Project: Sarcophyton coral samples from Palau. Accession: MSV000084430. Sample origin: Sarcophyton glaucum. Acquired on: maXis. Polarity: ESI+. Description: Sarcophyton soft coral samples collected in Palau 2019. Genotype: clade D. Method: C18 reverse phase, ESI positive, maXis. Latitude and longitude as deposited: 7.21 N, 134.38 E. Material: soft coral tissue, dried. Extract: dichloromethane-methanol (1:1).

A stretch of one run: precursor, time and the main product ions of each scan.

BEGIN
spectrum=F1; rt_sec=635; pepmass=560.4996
Ion m/z, abundance [%]
99.0105, 1
109.0697, 1
121.0715, 1
161.1179, 1
209.0973, 2
237.0965, 1
239.1719, 1
265.1670, 1
293.1606, 1
301.2037, 1
303.1795, 3
349.2653, 1
435.3396, 1
517.4557, 1
543.4495, 1
545.4504, 1
557.4478, 4
558.4582, 4
558.5172, 3
560.4991, 100
END

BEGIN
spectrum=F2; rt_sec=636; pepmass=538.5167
Ion m/z, abundance [%]
252.2526, 10
253.2561, 2
264.2527, 100
265.2565, 18
282.2644, 16
283.2663, 3
520.5056, 3
536.6104, 3
END

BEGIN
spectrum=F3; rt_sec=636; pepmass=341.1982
Ion m/z, abundance [%]
131.0534, 3
133.0740, 4
159.0883, 6
297.3242, 6
339.1786, 14
341.1983, 100
END

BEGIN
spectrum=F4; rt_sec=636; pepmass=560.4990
Ion m/z, abundance [%]
85.0684, 2
149.1054, 2
161.1056, 2
196.0736, 3
302.2654, 2
303.1789, 4
307.1909, 2
328.2222, 2
349.1853, 2
433.3533, 2
435.3401, 6
557.4465, 18
558.4502, 9
558.5189, 7
560.4984, 100
END

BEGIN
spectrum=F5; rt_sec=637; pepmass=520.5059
Ion m/z, abundance [%]
80.9102, 4
93.0368, 4
133.0703, 3
145.0730, 3
149.1066, 3
252.2531, 15
264.2538, 100
265.0920, 3
265.2565, 37
266.2603, 5
267.1570, 4
282.2635, 18
296.3201, 3
363.1592, 4
407.2339, 3
500.4819, 5
517.3525, 5
518.3491, 3
END

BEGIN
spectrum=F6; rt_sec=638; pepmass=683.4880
Ion m/z, abundance [%]
339.2214, 8
360.2762, 19
361.2814, 4
362.2956, 4
383.2485, 15
399.2417, 83
400.2446, 22
424.2770, 44
425.2888, 8
426.2839, 4
445.2516, 7
545.4839, 3
614.5059, 4
615.4948, 4
616.5286, 29
617.5298, 13
618.5292, 5
623.4720, 5
624.4890, 5
680.5278, 100
681.5264, 49
683.4888, 90
END

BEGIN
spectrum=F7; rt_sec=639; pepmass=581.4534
Ion m/z, abundance [%]
91.0183, 4
163.0530, 4
253.0900, 3
269.1723, 6
276.2158, 5
281.2776, 5
282.2618, 4
323.1830, 12
325.2031, 13
326.2078, 5
327.2174, 70
328.2231, 13
352.3834, 4
511.3677, 7
537.4633, 10
538.4583, 4
567.4328, 5
578.4230, 6
578.4813, 5
579.3653, 4
579.4410, 42
581.4526, 100
END

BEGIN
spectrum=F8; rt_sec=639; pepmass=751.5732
Ion m/z, abundance [%]
161.1104, 1
203.1611, 1
287.2267, 1
347.2083, 2
355.1801, 1
361.2625, 6
362.2681, 1
363.2733, 1
367.2031, 1
375.2365, 1
392.2835, 1
449.3137, 1
469.3069, 3
470.3167, 1
497.3515, 2
611.5364, 1
613.4963, 1
617.5239, 1
710.5193, 1
748.5693, 2
749.5801, 3
751.5732, 100
END

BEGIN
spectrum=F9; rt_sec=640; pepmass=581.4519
Ion m/z, abundance [%]
123.0147, 4
145.0772, 4
173.1106, 4
269.1705, 7
277.1992, 6
279.1066, 4
282.2623, 7
300.3136, 5
323.1819, 11
325.2001, 14
327.2179, 100
328.2185, 23
329.1954, 3
483.3792, 3
515.4459, 9
516.4395, 4
537.4531, 13
538.4628, 4
578.4800, 6
579.2061, 5
579.4362, 43
581.4534, 70
END

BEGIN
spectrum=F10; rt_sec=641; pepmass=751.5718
Ion m/z, abundance [%]
104.0756, 1
109.0681, 1
203.1587, 1
347.2076, 1
361.2625, 3
362.2686, 1
367.1981, 1
375.2402, 1
392.2868, 1
393.2876, 1
469.3076, 3
470.3130, 1
497.3518, 1
615.4949, 1
709.5214, 1
748.5752, 1
749.5750, 2
751.5732, 100
END

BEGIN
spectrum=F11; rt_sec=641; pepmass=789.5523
Ion m/z, abundance [%]
147.0922, 1
207.0821, 2
217.0700, 1
226.9304, 1
235.0770, 3
251.0763, 1
261.0597, 3
279.0713, 10
280.0755, 2
297.0851, 7
353.1460, 2
617.4009, 6
618.4031, 2
674.4512, 2
677.4303, 5
729.5333, 10
730.5298, 4
785.5505, 1
786.5926, 19
787.0447, 1
787.5947, 11
789.5536, 100
END

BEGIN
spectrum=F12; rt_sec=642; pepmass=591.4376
Ion m/z, abundance [%]
107.0544, 3
121.0712, 2
152.0583, 2
196.1855, 2
223.0751, 2
284.9920, 2
319.1673, 2
323.1891, 4
327.2187, 3
334.2583, 7
355.1779, 2
356.3753, 2
531.4310, 2
587.5444, 2
588.4625, 4
588.5499, 11
589.4235, 5
589.4921, 6
589.5582, 5
591.4371, 100
END

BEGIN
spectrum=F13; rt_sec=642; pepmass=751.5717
Ion m/z, abundance [%]
119.0573, 1
203.1575, 1
294.3022, 1
327.2150, 1
347.2086, 1
361.2609, 3
362.2635, 1
375.2434, 1
384.3596, 1
392.2837, 1
469.3127, 3
470.3170, 1
597.4512, 1
611.5325, 1
667.5296, 1
685.5330, 1
705.5032, 1
748.5031, 1
748.5938, 1
749.5065, 1
749.5788, 3
751.5731, 100
END

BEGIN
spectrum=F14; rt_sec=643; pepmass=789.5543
Ion m/z, abundance [%]
194.9798, 2
207.0813, 1
233.0594, 2
235.0793, 2
251.0742, 1
261.0585, 2
279.0725, 12
280.0756, 3
297.0839, 8
353.1501, 3
617.4007, 5
618.4112, 3
674.4607, 1
677.4280, 4
678.4298, 3
729.5275, 9
730.5336, 5
771.5912, 1
785.5827, 1
786.5887, 15
787.5859, 15
789.5522, 100
END

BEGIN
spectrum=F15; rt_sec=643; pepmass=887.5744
Ion m/z, abundance [%]
531.2352, 9
532.2391, 4
549.2511, 8
550.2493, 3
559.2307, 7
560.2374, 4
591.2590, 100
592.2615, 40
593.2698, 9
608.2637, 13
609.2703, 49
610.2713, 21
611.2703, 5
824.5979, 2
869.5667, 10
870.5690, 6
871.5658, 3
884.6308, 12
885.6353, 16
887.5718, 26
END

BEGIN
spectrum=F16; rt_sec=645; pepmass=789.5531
Ion m/z, abundance [%]
207.0790, 2
226.9305, 2
233.0621, 3
235.0788, 3
251.0720, 1
261.0609, 3
269.0913, 2
279.0710, 18
280.0742, 4
297.0827, 11
353.1495, 3
505.2760, 1
617.4069, 4
677.4246, 5
678.4362, 2
729.5327, 8
730.5342, 6
731.5402, 2
735.4794, 2
786.5905, 11
787.5882, 8
789.5521, 100
END

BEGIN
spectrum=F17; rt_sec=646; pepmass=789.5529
Ion m/z, abundance [%]
128.1156, 2
207.0799, 2
233.0642, 7
251.0727, 5
261.0587, 3
279.0711, 26
280.0753, 3
297.0830, 19
298.0911, 3
307.1422, 2
353.1462, 3
387.2493, 2
409.2156, 2
563.4550, 3
617.4115, 4
677.4238, 5
729.5317, 8
730.5345, 3
786.5902, 6
786.6660, 2
787.5898, 8
789.5527, 100
END

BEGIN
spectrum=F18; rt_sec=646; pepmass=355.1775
Ion m/z, abundance [%]
187.0163, 7
353.1812, 12
355.1798, 100
END

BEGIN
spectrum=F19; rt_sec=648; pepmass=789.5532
Ion m/z, abundance [%]
205.0666, 4
207.0805, 2
233.0624, 6
251.0760, 7
261.0639, 3
279.0707, 27
280.0752, 3
297.0816, 22
298.0854, 5
299.0968, 3
347.1863, 2
353.1495, 2
563.4608, 4
617.4061, 2
618.4069, 3
678.4346, 2
729.5345, 9
730.5333, 6
785.6253, 3
786.6066, 10
787.6086, 10
789.5518, 100
END

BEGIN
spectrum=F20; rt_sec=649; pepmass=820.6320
Ion m/z, abundance [%]
184.0513, 1
383.3531, 1
636.5453, 1
753.5507, 1
759.5354, 2
760.5403, 1
817.5967, 2
818.6218, 3
820.6316, 100
END

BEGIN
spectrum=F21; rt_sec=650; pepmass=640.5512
Ion m/z, abundance [%]
83.0491, 3
84.9934, 20
85.9961, 2
99.0115, 2
109.0691, 3
111.0841, 2
123.0865, 2
135.0900, 2
144.0746, 6
149.1046, 2
177.1384, 3
193.1335, 2
195.1505, 5
203.1575, 2
285.2697, 2
295.1769, 7
297.1930, 19
298.1985, 4
356.2703, 2
637.4968, 7
638.5378, 46
640.5497, 100
END

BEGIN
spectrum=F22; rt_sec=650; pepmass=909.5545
Ion m/z, abundance [%]
537.2220, 31
538.2288, 8
539.2288, 3
555.2332, 18
556.2392, 5
557.2557, 4
569.2595, 5
581.2120, 15
582.2181, 3
583.2239, 3
587.2614, 9
588.2639, 4
609.2224, 3
613.2448, 17
614.2462, 5
627.2409, 5
628.2462, 4
631.2538, 100
632.2592, 41
633.2543, 9
907.6324, 4
909.5563, 98
END

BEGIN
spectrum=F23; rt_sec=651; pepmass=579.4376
Ion m/z, abundance [%]
121.0687, 1
161.1082, 1
163.0876, 1
264.2501, 1
266.2697, 1
282.2663, 1
323.1879, 2
325.2010, 1
327.2173, 1
513.4255, 1
564.5283, 1
579.4368, 100
END

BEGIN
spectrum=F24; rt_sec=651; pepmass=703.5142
Ion m/z, abundance [%]
147.0887, 1
286.1304, 1
304.1411, 1
322.1501, 1
350.1526, 1
434.2799, 1
444.3041, 1
461.2427, 1
462.2776, 1
479.2586, 4
480.2624, 1
591.3862, 13
592.3922, 7
593.3942, 1
700.5559, 1
701.5384, 1
703.5143, 100
END

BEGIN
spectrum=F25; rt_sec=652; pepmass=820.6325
Ion m/z, abundance [%]
146.9546, 3
158.9397, 2
184.0514, 4
224.1841, 1
329.1539, 2
331.1751, 1
348.1356, 2
586.5195, 2
587.5264, 1
613.5731, 1
636.5457, 2
685.5422, 1
759.5320, 6
759.6014, 1
760.5366, 4
761.5461, 2
817.5674, 4
817.6203, 3
817.9033, 1
818.6052, 6
818.6620, 5
820.6312, 100
END

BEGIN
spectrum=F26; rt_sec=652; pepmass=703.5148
Ion m/z, abundance [%]
175.1238, 1
322.1554, 1
323.1530, 1
350.1482, 1
367.1277, 1
434.2822, 1
461.2451, 1
479.2559, 3
480.2584, 2
565.4487, 1
591.3857, 16
592.3901, 7
593.3905, 1
700.5511, 1
701.5380, 2
703.5137, 100
END

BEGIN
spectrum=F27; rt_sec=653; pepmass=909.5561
Ion m/z, abundance [%]
511.2478, 4
537.2222, 22
538.2269, 8
539.2317, 3
555.2335, 21
556.2366, 7
581.2148, 17
582.2197, 6
587.2586, 15
588.2606, 5
613.2427, 17
614.2498, 7
631.2532, 100
632.2549, 36
633.2575, 10
909.5569, 87
END

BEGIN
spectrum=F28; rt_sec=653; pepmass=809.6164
Ion m/z, abundance [%]
128.1163, 1
158.9377, 1
335.2486, 1
409.3855, 1
527.3563, 1
555.2178, 1
579.4319, 1
806.6307, 1
806.6987, 1
807.6112, 1
807.6581, 1
809.6157, 100
END

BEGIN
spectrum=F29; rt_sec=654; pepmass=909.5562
Ion m/z, abundance [%]
511.2461, 4
514.2242, 3
537.2236, 27
538.2266, 11
539.2366, 3
555.2346, 20
556.2404, 7
581.2155, 10
582.2178, 7
587.2612, 15
588.2646, 7
599.2332, 2
613.2434, 19
614.2487, 9
631.2542, 100
632.2551, 41
633.2613, 10
909.5555, 89
END

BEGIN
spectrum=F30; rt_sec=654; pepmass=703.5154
Ion m/z, abundance [%]
83.0473, 1
97.0688, 1
123.0859, 1
135.0887, 1
149.1086, 1
161.1080, 1
255.1953, 1
293.0892, 1
299.0432, 1
367.1227, 1
409.3708, 1
416.2519, 1
444.2969, 1
479.2568, 3
480.2706, 1
591.3867, 15
592.3892, 5
593.3977, 1
594.4030, 1
700.5543, 2
701.5536, 3
703.5137, 100
END

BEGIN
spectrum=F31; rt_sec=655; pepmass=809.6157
Ion m/z, abundance [%]
97.0692, 1
109.0706, 1
128.1128, 2
158.9370, 1
163.1224, 1
184.0518, 1
193.1735, 1
226.9303, 1
263.1617, 1
409.3763, 1
527.3524, 2
555.2289, 1
583.2499, 2
610.4745, 1
670.5644, 1
805.6035, 1
806.5917, 1
806.6293, 2
806.6732, 2
807.6031, 3
807.6968, 1
809.6171, 100
END

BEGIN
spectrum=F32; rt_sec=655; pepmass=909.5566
Ion m/z, abundance [%]
511.2442, 5
537.2241, 31
538.2291, 9
539.2304, 2
555.2360, 27
556.2382, 8
569.2494, 2
571.2358, 3
581.2141, 16
582.2203, 5
587.2631, 14
588.2651, 5
599.2313, 3
613.2435, 22
614.2383, 6
615.2442, 2
631.2538, 100
632.2563, 44
633.2604, 9
909.5564, 85
END

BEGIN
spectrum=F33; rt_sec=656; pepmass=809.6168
Ion m/z, abundance [%]
90.9416, 1
97.0675, 1
109.0704, 2
158.9387, 3
161.1085, 1
184.0514, 3
335.2469, 1
369.3396, 1
381.3461, 1
383.3661, 1
583.2505, 3
610.5677, 1
739.5861, 2
741.5909, 1
745.6039, 1
805.6003, 2
806.5697, 2
806.6064, 2
806.6995, 3
807.6047, 3
807.6730, 3
809.6165, 100
END

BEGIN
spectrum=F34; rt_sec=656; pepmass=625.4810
Ion m/z, abundance [%]
84.9928, 5
99.0103, 8
301.1982, 2
309.2053, 4
311.2131, 4
331.9399, 3
351.9491, 2
413.9665, 2
415.9658, 4
475.9867, 4
477.9816, 4
540.0031, 15
541.0075, 4
555.4348, 3
558.0204, 4
565.4575, 11
566.4532, 5
622.0304, 100
622.4761, 3
623.0331, 24
623.4650, 8
625.4763, 7
END

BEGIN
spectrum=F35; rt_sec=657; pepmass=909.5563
Ion m/z, abundance [%]
511.2423, 6
537.2241, 30
538.2282, 12
539.2324, 2
555.2323, 25
556.2383, 9
572.2395, 2
581.2133, 19
582.2162, 7
583.2283, 3
587.2593, 18
588.2657, 7
589.2730, 2
599.2295, 4
613.2454, 18
614.2423, 6
615.2509, 3
631.2512, 100
632.2562, 46
633.2533, 7
634.2670, 2
909.5575, 93
END

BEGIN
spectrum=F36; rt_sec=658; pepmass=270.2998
Ion m/z, abundance [%]
107.0530, 5
121.0772, 3
147.0901, 3
183.0723, 2
184.1868, 6
186.1994, 33
187.2048, 4
199.1298, 2
213.1425, 3
226.2341, 11
230.1299, 2
268.2480, 6
270.3002, 100
END

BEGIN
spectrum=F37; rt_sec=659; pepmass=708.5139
Ion m/z, abundance [%]
383.1351, 2
439.1970, 11
440.1987, 3
495.2620, 79
496.2665, 27
497.2670, 3
551.3262, 94
552.3297, 38
553.3322, 9
607.3904, 100
608.3934, 44
609.3966, 10
663.4551, 80
664.4581, 42
665.4611, 9
708.5130, 3
END

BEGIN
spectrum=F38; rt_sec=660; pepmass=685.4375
Ion m/z, abundance [%]
685.4375, 100
END

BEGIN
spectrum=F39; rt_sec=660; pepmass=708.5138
Ion m/z, abundance [%]
383.1325, 2
439.1980, 14
440.1988, 4
495.2628, 82
496.2658, 24
497.2690, 4
551.3273, 100
552.3299, 40
553.3325, 7
607.3908, 98
608.3939, 41
609.3989, 9
663.4544, 73
664.4592, 38
665.4606, 9
708.5112, 3
END

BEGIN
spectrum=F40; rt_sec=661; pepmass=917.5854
Ion m/z, abundance [%]
252.2198, 7
254.2312, 9
551.2650, 12
552.2697, 31
565.2437, 20
566.2428, 17
579.2607, 56
580.2625, 24
593.2406, 13
606.2516, 8
607.2523, 24
608.2540, 8
639.2810, 98
640.2872, 37
641.2799, 17
643.2716, 16
644.2772, 10
685.4352, 35
885.5677, 41
886.5697, 15
887.5436, 8
917.5867, 100
END

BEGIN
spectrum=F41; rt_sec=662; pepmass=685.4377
Ion m/z, abundance [%]
685.4376, 100
END

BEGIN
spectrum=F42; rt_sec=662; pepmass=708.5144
Ion m/z, abundance [%]
383.1324, 2
439.1979, 17
440.2024, 4
495.2619, 85
496.2655, 26
497.2674, 4
551.3267, 100
552.3296, 38
553.3323, 6
607.3906, 94
608.3940, 39
609.3975, 9
663.4551, 74
664.4583, 36
665.4612, 7
708.5126, 3
END

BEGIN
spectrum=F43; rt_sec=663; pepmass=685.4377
Ion m/z, abundance [%]
685.4375, 100
END

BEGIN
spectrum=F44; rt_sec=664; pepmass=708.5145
Ion m/z, abundance [%]
439.1974, 16
440.2013, 5
495.2623, 99
496.2649, 32
497.2676, 5
551.3266, 100
552.3315, 41
553.3355, 6
607.3903, 87
608.3947, 43
609.3964, 8
663.4545, 66
664.4574, 29
665.4603, 7
708.5192, 3
END

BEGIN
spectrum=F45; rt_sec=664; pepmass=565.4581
Ion m/z, abundance [%]
81.0322, 4
93.0353, 3
119.0568, 5
121.0717, 9
133.0725, 4
149.1068, 3
157.0761, 5
159.0900, 4
161.1070, 8
199.1278, 4
213.1453, 10
214.1477, 4
226.9299, 3
282.2622, 7
291.1974, 5
307.1896, 4
309.2063, 100
310.2090, 23
310.2982, 4
562.5278, 5
563.4443, 44
565.4581, 33
END

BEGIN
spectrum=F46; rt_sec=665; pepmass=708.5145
Ion m/z, abundance [%]
439.1976, 18
440.1984, 4
495.2628, 84
496.2672, 26
497.2678, 4
551.3265, 92
552.3307, 39
553.3335, 9
607.3909, 100
608.3954, 33
609.3981, 7
639.4995, 8
640.5129, 3
663.4545, 59
664.4583, 32
665.4579, 9
705.4824, 3
705.5562, 3
706.5845, 2
708.5172, 4
END

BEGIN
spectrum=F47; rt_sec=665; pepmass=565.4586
Ion m/z, abundance [%]
105.0362, 6
119.0533, 5
133.0716, 5
159.0936, 7
161.1097, 15
173.1093, 8
213.1412, 5
226.9324, 9
279.2152, 10
282.2623, 13
283.2717, 5
307.1947, 11
308.1893, 7
309.1683, 5
309.2063, 79
310.2137, 22
310.2939, 6
311.2191, 7
335.2437, 5
562.5251, 14
563.4403, 100
565.4594, 36
END

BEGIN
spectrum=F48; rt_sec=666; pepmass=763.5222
Ion m/z, abundance [%]
101.0380, 100
102.0439, 9
102.0965, 12
185.1092, 6
196.0699, 6
219.0473, 7
226.9348, 9
347.2486, 8
349.1824, 8
378.2248, 5
379.2234, 7
397.3392, 6
451.3383, 5
559.5222, 8
560.5113, 6
628.4453, 5
639.4965, 8
695.5233, 7
760.0738, 9
760.5915, 32
761.5748, 18
761.6307, 14
END

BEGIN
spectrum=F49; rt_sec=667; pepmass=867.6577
Ion m/z, abundance [%]
301.1947, 1
355.1782, 1
371.1041, 1
560.5256, 1
563.4471, 1
585.4039, 1
591.2582, 2
592.2656, 2
603.4598, 1
765.5342, 2
796.5314, 4
797.5323, 2
811.4672, 1
812.4649, 1
863.6290, 1
865.5510, 1
865.6348, 2
865.6838, 2
867.6575, 100
END

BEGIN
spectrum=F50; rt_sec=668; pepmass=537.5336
Ion m/z, abundance [%]
281.2799, 16
282.2654, 100
283.2675, 21
284.2716, 2
299.2928, 23
300.2979, 4
537.5312, 3
END

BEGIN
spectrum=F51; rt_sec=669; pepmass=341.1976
Ion m/z, abundance [%]
91.0193, 4
95.0516, 4
149.0689, 5
175.0834, 4
209.0562, 5
273.1266, 5
339.1778, 9
341.1985, 100
END

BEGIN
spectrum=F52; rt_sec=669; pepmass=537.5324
Ion m/z, abundance [%]
264.2544, 2
281.2801, 17
282.2642, 100
283.2671, 21
299.2911, 18
300.2969, 4
537.5317, 3
END

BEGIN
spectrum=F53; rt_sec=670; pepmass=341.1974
Ion m/z, abundance [%]
339.1826, 17
341.1981, 100
END

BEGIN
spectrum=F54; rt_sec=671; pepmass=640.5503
Ion m/z, abundance [%]
84.9931, 17
99.0094, 3
109.0710, 3
117.0259, 2
144.0750, 4
171.0409, 2
177.1390, 4
195.1536, 11
240.1770, 3
267.2543, 3
295.1752, 6
297.1911, 21
298.1939, 2
310.3005, 7
311.3004, 3
327.3225, 5
356.2675, 2
593.5977, 2
637.5038, 2
638.4764, 2
638.5358, 36
640.5506, 100
END

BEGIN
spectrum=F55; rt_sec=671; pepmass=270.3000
Ion m/z, abundance [%]
83.0500, 3
102.0944, 6
128.1144, 2
148.0582, 3
186.1994, 29
187.1983, 2
226.2348, 10
227.2400, 4
268.2505, 4
270.2999, 100
END

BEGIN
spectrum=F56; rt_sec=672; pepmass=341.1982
Ion m/z, abundance [%]
107.0541, 4
135.0898, 8
149.0690, 7
171.0916, 5
297.3251, 4
339.1759, 8
341.1985, 100
END

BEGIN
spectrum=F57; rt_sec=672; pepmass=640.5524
Ion m/z, abundance [%]
84.9925, 21
99.0107, 2
109.0716, 3
117.0227, 4
123.0862, 2
144.0754, 5
151.1214, 3
177.1438, 4
193.1387, 3
195.1538, 8
240.1734, 2
249.2402, 2
267.2522, 4
285.2629, 3
295.1773, 4
297.1929, 24
298.1941, 8
310.2990, 4
327.3318, 3
637.5237, 4
638.5369, 42
640.5508, 100
END

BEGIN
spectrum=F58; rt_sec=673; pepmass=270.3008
Ion m/z, abundance [%]
81.0335, 3
102.0962, 3
114.0947, 3
159.0934, 3
186.1996, 33
187.2053, 4
226.2342, 13
230.1187, 2
254.2344, 3
268.2481, 4
270.2994, 100
END

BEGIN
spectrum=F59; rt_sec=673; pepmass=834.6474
Ion m/z, abundance [%]
563.4728, 1
830.6102, 1
831.1166, 1
831.6222, 3
832.6212, 2
832.7183, 1
834.6483, 100
END

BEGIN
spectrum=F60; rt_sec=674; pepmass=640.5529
Ion m/z, abundance [%]
84.9927, 16
97.0679, 3
99.0109, 3
109.0707, 5
111.0844, 2
117.0254, 2
123.0880, 3
144.0746, 8
177.1400, 7
195.1539, 6
196.1536, 2
257.2323, 2
285.2665, 6
295.1844, 3
297.1905, 24
298.1961, 3
310.2952, 4
353.1947, 3
383.3578, 3
637.5129, 3
638.5371, 37
640.5524, 100
END

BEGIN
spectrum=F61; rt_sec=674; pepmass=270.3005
Ion m/z, abundance [%]
83.0504, 5
102.0975, 3
145.0749, 2
184.1834, 3
186.2004, 27
209.1665, 2
226.2332, 14
227.2394, 3
254.2296, 2
270.3003, 100
END

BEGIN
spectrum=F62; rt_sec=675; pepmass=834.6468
Ion m/z, abundance [%]
210.1637, 1
226.9331, 3
307.1464, 1
553.2800, 1
557.2427, 1
558.2673, 1
565.4573, 2
638.5912, 1
707.6174, 1
789.4789, 1
819.6019, 1
820.6371, 1
830.6191, 2
831.1171, 4
831.6158, 5
832.1179, 2
832.6235, 3
832.7215, 1
834.6481, 100
END

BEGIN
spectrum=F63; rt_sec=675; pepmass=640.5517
Ion m/z, abundance [%]
84.9930, 13
97.0675, 3
99.0115, 2
109.0683, 3
111.0462, 2
117.0233, 3
121.0701, 2
165.1368, 2
175.1253, 3
177.1422, 5
195.1529, 6
196.1541, 2
267.2495, 2
285.2647, 5
295.1768, 6
297.1936, 20
298.1962, 8
356.2645, 2
637.5206, 2
638.5366, 30
638.6120, 2
640.5515, 100
END
